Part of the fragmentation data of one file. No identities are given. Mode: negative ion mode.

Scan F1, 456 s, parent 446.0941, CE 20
1. 88.9870 | 100
2. 356.0982 | 65
3. 194.0451 | 45
4. 283.9412 | 37
5. 247.9644 | 18
6. 410.0173 | 15
7. 357.1016 | 9
8. 250.9408 | 9
9. 193.0346 | 7
10. 400.0625 | 7
11. 60.9920 | 5
12. 113.0233 | 4

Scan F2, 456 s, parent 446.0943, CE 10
1. 356.0984 | 100
2. 88.9873 | 59
3. 283.9415 | 20
4. 357.1017 | 13
5. 400.0626 | 6
6. 446.0965 | 6
7. 410.0161 | 5
8. 193.0346 | 5

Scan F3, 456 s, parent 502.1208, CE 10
1. 502.1200 | 100
2. 351.0566 | 8
3. 456.0234 | 2
4. 96.9590 | 1
5. 352.0608 | 1

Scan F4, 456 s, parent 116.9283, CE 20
1. 116.9282 | 100
2. 99.9255 | 10
3. 73.0291 | 1

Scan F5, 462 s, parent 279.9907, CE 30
1. 212.0024 | 100
2. 132.0454 | 20
3. 79.9572 | 11
4. 104.0352 | 7
5. 80.9650 | 5

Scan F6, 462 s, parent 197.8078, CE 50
1. 162.8387 | 100
2. 160.8417 | 36

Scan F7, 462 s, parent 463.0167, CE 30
1. 96.9589 | 100
2. 113.0232 | 15
3. 167.0338 | 12
4. 290.1139 | 10
5. 154.0134 | 10
6. 286.9829 | 6
7. 294.9731 | 4
8. 193.0343 | 4
9. 175.0237 | 4

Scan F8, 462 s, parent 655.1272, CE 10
1. 655.1261 | 100
2. 479.0940 | 27
3. 478.0860 | 5
4. 480.0960 | 4
5. 343.1028 | 3

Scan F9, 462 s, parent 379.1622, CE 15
1. 379.1612 | 100
2. 205.0118 | 4
3. 203.0020 | 2
4. 113.0242 | 2
5. 174.9561 | 1
6. 242.9437 | 1
7. 175.0246 | 1
8. 300.0914 | 1

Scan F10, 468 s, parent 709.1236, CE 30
1. 365.0479 | 100
2. 167.0334 | 11
3. 366.0513 | 10
4. 113.0228 | 6

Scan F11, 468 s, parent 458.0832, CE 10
1. 458.0825 | 100
2. 188.9857 | 2
3. 96.9592 | 1
4. 439.1830 | 1
5. 371.0505 | 1

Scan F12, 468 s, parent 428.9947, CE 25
1. 203.0019 | 100

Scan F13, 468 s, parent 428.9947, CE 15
1. 203.0019 | 100
2. 428.9934 | 19

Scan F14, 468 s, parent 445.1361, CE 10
1. 445.1350 | 100
2. 175.0241 | 1

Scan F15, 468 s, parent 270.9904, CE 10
1. 203.0020 | 100
2. 270.9918 | 5

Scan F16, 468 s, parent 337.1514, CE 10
1. 337.1506 | 100
2. 113.0241 | 2
3. 190.9283 | 1
4. 175.0245 | 1
5. 203.0020 | 1
6. 269.9612 | 1

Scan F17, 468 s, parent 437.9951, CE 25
1. 203.0020 | 100
2. 212.0024 | 10

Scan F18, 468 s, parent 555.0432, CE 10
1. 555.0418 | 100
2. 188.9856 | 25
3. 379.0102 | 19
4. 386.9998 | 4
5. 365.0487 | 4
6. 380.0131 | 2
7. 458.0820 | 1

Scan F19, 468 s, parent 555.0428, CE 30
1. 188.9852 | 100
2. 189.9888 | 4

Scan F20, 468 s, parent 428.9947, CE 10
1. 428.9933 | 100
2. 203.0019 | 70

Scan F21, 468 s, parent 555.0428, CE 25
1. 188.9852 | 100
2. 189.9888 | 4
3. 379.0100 | 4

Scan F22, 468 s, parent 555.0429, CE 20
1. 188.9852 | 100
2. 379.0098 | 18
3. 386.9996 | 5
4. 555.0415 | 4
5. 189.9888 | 4

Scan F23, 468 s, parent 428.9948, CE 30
1. 203.0020 | 100
2. 123.0450 | 8

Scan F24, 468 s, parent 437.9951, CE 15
1. 203.0020 | 100
2. 437.9938 | 28
3. 212.0024 | 8

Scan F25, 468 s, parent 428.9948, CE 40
1. 203.0020 | 100
2. 123.0450 | 56
3. 79.9572 | 14
4. 80.9651 | 4

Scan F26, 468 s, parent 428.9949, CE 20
1. 203.0020 | 100

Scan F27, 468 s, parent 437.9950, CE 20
1. 203.0020 | 100
2. 212.0024 | 8
3. 437.9936 | 4

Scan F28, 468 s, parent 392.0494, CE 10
1. 392.0480 | 100
2. 120.0122 | 2
3. 346.0547 | 1
4. 323.8844 | 1
5. 272.0869 | 1

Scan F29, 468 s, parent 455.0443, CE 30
1. 365.0482 | 100
2. 167.0339 | 35
3. 113.0232 | 35
4. 88.9869 | 21
5. 96.9590 | 21
6. 189.0158 | 20
7. 154.9950 | 20
8. 193.0342 | 13
9. 148.9089 | 11
10. 366.0520 | 10
11. 188.9855 | 10
12. 85.0281 | 9
13. 153.0156 | 8
14. 160.0391 | 8

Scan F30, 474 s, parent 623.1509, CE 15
1. 311.0711 | 100
2. 182.0281 | 94

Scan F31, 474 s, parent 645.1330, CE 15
1. 182.0281 | 100
2. 311.0711 | 89
3. 333.0530 | 15

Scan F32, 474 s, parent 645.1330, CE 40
1. 182.0281 | 100
2. 204.0102 | 13

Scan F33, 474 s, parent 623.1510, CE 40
1. 182.0281 | 100

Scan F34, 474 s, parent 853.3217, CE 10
1. 853.3201 | 100
2. 290.0873 | 7

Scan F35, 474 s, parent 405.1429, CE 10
1. 405.1418 | 100
2. 175.0247 | 2
3. 113.0240 | 1
4. 275.9208 | 1
5. 276.0989 | 1
6. 203.0019 | 1
7. 276.9199 | 1
8. 387.1315 | 1

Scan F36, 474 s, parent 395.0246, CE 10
1. 395.0236 | 100
2. 265.9808 | 10

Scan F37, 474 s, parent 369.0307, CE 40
1. 182.0281 | 100
2. 204.0101 | 90
3. 193.0487 | 10
4. 181.0202 | 6
5. 268.9574 | 5
6. 255.9743 | 4

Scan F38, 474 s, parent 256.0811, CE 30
1. 188.0928 | 100
2. 144.1029 | 19
3. 116.0715 | 9
4. 176.0352 | 7
5. 176.0716 | 7
6. 219.8455 | 4
7. 100.0767 | 4

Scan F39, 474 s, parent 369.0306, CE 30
1. 182.0281 | 100
2. 204.0101 | 84
3. 333.0529 | 20
4. 193.0487 | 14
5. 255.9744 | 8

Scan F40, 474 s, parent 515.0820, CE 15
1. 203.0020 | 100

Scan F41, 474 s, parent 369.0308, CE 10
1. 333.0530 | 100
2. 369.0298 | 33

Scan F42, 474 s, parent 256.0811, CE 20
1. 188.0928 | 100
2. 210.9497 | 4

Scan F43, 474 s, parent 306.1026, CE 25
1. 306.1019 | 100
2. 174.9561 | 1
3. 175.9594 | 1
4. 260.9323 | 1
5. 214.9266 | 1
6. 120.0124 | 1
7. 124.0071 | 1
8. 144.9454 | 1
9. 226.9794 | 1
10. 119.0532 | 1
11. 96.9598 | 1
12. 146.9609 | 1
13. 187.0070 | 1

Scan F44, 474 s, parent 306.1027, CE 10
1. 306.1018 | 100
2. 216.9303 | 1
3. 260.9319 | 1
4. 278.9426 | 1
5. 261.9350 | 1

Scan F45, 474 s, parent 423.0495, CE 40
1. 182.0281 | 100
2. 204.0101 | 93
3. 88.9879 | 25
4. 237.9857 | 8
5. 257.8997 | 5
6. 272.9235 | 5
7. 113.0243 | 5
8. 60.9930 | 5
9. 187.9787 | 5

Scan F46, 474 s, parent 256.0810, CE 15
1. 188.0928 | 100
2. 256.0808 | 6
3. 210.9496 | 5

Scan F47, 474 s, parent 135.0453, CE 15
1. 135.0450 | 100
2. 134.8655 | 5
3. 134.0373 | 1

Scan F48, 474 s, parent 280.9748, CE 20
1. 79.9573 | 100
2. 280.9739 | 59
3. 236.9841 | 43
4. 155.0114 | 10
5. 234.9330 | 10
6. 173.0220 | 8
7. 178.0273 | 5
8. 217.0120 | 5
9. 237.9632 | 5
10. 177.0193 | 5
11. 151.0399 | 5
12. 213.0059 | 4

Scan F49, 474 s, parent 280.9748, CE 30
1. 79.9572 | 100
2. 236.9840 | 9
3. 155.0114 | 7
4. 216.9223 | 5
5. 134.0373 | 5
6. 151.0401 | 5
7. 178.0271 | 5
8. 117.0345 | 4
9. 118.9420 | 4
10. 133.0294 | 4

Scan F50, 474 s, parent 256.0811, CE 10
1. 188.0928 | 100
2. 256.0803 | 40
3. 210.9496 | 4

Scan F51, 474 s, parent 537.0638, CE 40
1. 203.0020 | 100
2. 123.0450 | 36
3. 79.9572 | 8
4. 182.0281 | 4

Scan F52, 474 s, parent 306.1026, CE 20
1. 306.1019 | 100
2. 174.9559 | 1
3. 175.9595 | 1
4. 197.9729 | 1
5. 216.9305 | 1
6. 144.9454 | 1
7. 260.9321 | 1
8. 261.9798 | 1
9. 261.9350 | 1

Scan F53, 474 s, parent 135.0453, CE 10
1. 135.0451 | 100
2. 134.8655 | 4

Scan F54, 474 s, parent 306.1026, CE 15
1. 306.1017 | 100
2. 261.9351 | 2
3. 260.9322 | 2
4. 174.9561 | 1
5. 278.9425 | 1
6. 175.9593 | 1
7. 197.9730 | 1
8. 216.9303 | 1
9. 261.9802 | 1
10. 176.9610 | 1
11. 177.0587 | 1

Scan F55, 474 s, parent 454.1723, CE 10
1. 454.1717 | 100
2. 454.0106 | 1

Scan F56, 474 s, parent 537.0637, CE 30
1. 203.0020 | 100
2. 123.0450 | 6

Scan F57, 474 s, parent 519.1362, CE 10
1. 519.1354 | 100
2. 96.9587 | 1

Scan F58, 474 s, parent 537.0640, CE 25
1. 203.0020 | 100

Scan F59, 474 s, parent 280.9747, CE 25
1. 79.9572 | 100
2. 236.9840 | 21
3. 280.9736 | 11
4. 155.0113 | 9
5. 178.0271 | 6
6. 173.0219 | 5
7. 151.0400 | 5
8. 118.9419 | 4

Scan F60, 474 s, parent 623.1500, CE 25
1. 182.0275 | 100
2. 311.0705 | 4

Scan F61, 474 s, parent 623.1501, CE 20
1. 182.0276 | 100
2. 311.0705 | 22

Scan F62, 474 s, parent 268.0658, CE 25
1. 160.0768 | 100
2. 91.0552 | 67
3. 239.9809 | 53
4. 150.0230 | 51
5. 62.9909 | 23
6. 223.9572 | 17
7. 224.0023 | 15
8. 178.0874 | 15
9. 96.0454 | 13
10. 120.0125 | 11
11. 79.9573 | 11
12. 144.0454 | 10
13. 200.0388 | 9
14. 138.9857 | 9

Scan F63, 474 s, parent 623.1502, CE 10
1. 311.0707 | 100
2. 182.0278 | 23

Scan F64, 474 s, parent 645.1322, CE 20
1. 182.0276 | 100
2. 311.0706 | 18
3. 333.0525 | 14

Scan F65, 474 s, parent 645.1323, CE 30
1. 182.0277 | 100
2. 333.0528 | 7
3. 204.0097 | 6

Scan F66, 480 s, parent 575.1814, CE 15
1. 333.0529 | 100
2. 241.1195 | 56
3. 182.0281 | 12
4. 311.0710 | 11
5. 575.1795 | 7

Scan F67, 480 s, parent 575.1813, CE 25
1. 333.0529 | 100
2. 182.0281 | 56
3. 241.1195 | 47
4. 204.0101 | 18
5. 145.0618 | 18

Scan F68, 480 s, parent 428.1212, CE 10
1. 428.1201 | 100
2. 383.0306 | 1
3. 361.0487 | 1
4. 336.0420 | 1

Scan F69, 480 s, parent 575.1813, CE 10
1. 333.0529 | 100
2. 241.1196 | 68
3. 575.1796 | 67
4. 311.0710 | 16
5. 182.0281 | 5
6. 240.0513 | 5

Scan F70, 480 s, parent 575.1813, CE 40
1. 182.0281 | 100
2. 204.0101 | 88
3. 145.0618 | 45
4. 333.0533 | 8
5. 241.1196 | 6
6. 127.0512 | 6

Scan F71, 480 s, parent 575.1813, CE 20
1. 333.0529 | 100
2. 241.1196 | 50
3. 182.0281 | 24
4. 145.0618 | 6
5. 311.0711 | 5

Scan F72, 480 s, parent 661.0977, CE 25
1. 349.0179 | 100
2. 403.0107 | 96
3. 532.0534 | 69
4. 478.0606 | 58
5. 182.0281 | 40
6. 305.0281 | 10
7. 367.0285 | 8

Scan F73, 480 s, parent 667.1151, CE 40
1. 204.0101 | 100
2. 182.0281 | 67
3. 311.0455 | 11
4. 355.0358 | 8
5. 333.0539 | 6
6. 389.0219 | 6

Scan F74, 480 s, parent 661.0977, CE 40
1. 403.0107 | 100
2. 305.0281 | 78
3. 182.0281 | 49
4. 349.0180 | 25
5. 237.9858 | 25
6. 253.9630 | 23

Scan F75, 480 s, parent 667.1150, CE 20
1. 333.0529 | 100
2. 355.0353 | 13
3. 182.0281 | 11
4. 204.0100 | 5

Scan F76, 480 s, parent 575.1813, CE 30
1. 182.0281 | 100
2. 333.0529 | 78
3. 204.0101 | 57
4. 145.0618 | 42
5. 241.1195 | 38

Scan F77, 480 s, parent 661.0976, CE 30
1. 403.0107 | 100
2. 349.0179 | 76
3. 182.0281 | 28
4. 305.0281 | 24
5. 532.0535 | 16
6. 478.0606 | 10
7. 367.0285 | 6
8. 237.9858 | 5

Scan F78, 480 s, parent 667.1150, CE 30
1. 204.0101 | 100
2. 333.0530 | 98
3. 182.0281 | 90
4. 355.0356 | 33
5. 494.0334 | 4

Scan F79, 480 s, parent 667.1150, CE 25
1. 333.0529 | 100
2. 182.0281 | 31
3. 204.0101 | 26
4. 355.0354 | 19

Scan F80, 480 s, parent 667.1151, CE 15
1. 333.0530 | 100
2. 355.0354 | 9
3. 182.0281 | 4

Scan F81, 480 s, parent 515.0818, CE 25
1. 203.0020 | 100

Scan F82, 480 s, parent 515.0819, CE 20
1. 203.0020 | 100

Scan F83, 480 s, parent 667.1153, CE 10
1. 333.0529 | 100
2. 667.1135 | 28
3. 355.0351 | 9
4. 311.0711 | 6

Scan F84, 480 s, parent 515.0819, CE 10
1. 203.0020 | 100

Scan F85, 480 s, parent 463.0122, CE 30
1. 265.9807 | 100
2. 395.0235 | 22

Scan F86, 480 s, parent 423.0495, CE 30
1. 182.0281 | 100
2. 204.0101 | 82
3. 88.9879 | 42
4. 333.0530 | 21
5. 113.0243 | 9
6. 272.9235 | 7
7. 237.9858 | 6
8. 60.9930 | 4

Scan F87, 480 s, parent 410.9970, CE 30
1. 321.0004 | 100
2. 237.9632 | 28
3. 113.0243 | 6
4. 182.0281 | 6
5. 251.9789 | 6
6. 210.9579 | 6
7. 235.0600 | 5
8. 364.9903 | 4
9. 281.9530 | 4

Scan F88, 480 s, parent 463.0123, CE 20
1. 395.0234 | 100
2. 265.9808 | 18

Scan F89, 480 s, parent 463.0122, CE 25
1. 265.9808 | 100
2. 395.0235 | 96
3. 113.0243 | 8
4. 395.0578 | 6

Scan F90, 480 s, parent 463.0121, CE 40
1. 265.9807 | 100
2. 237.9857 | 17

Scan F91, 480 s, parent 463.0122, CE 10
1. 395.0234 | 100
2. 463.0115 | 69

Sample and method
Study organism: Homo sapiens
Data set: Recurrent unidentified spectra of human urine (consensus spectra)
